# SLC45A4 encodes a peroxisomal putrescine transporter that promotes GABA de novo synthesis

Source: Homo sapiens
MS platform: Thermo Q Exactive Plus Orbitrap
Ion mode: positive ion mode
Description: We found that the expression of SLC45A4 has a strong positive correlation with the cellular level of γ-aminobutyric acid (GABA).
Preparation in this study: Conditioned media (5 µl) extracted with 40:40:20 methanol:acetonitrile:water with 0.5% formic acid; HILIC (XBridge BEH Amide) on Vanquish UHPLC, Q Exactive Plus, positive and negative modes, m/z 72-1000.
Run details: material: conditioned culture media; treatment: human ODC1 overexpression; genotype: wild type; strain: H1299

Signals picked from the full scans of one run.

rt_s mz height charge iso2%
1068 256.176 9.5e5 - -
1068 239.128 6.0e5 - -
1070 228.196 3.5e5 1 -
1072 212.150 7.6e5 - -
1073 288.290 4.2e5 - -
1075 371.316 7.4e5 1 -
1075 388.343 6.2e5 1 -
1075 391.285 3.8e5 1 -
1076 100.076 4.2e5 - -
1079 419.316 5.8e5 1 -
1080 122.097 1.5e6 - -
1084 383.204 1.2e6 - -
1085 138.092 4.8e5 1 -
1089 144.982 4.8e5 - -
1102 680.481 5.3e5 - -
1114 647.459 6.4e5 1 -
1136 130.159 2.9e5 - -
1142 204.052 3.6e5 - -
1145 310.202 6.3e5 - -
1153 203.068 3.9e5 - -
1164 385.091 3.5e5 - -
1192 178.123 4.3e5 - -
1195 102.128 1.2e6 - -
1199 116.107 3.9e5 - -
1210 154.073 5.3e5 1 -
1229 88.113 2.1e6 - -
1242 88.051 1.6e6 - -
1244 129.103 4.4e5 - -
1281 115.087 1.7e6 - -
1291 419.276 1.3e6 1 -
1294 117.114 3.0e5 - -
1296 176.140 5.9e5 1 -
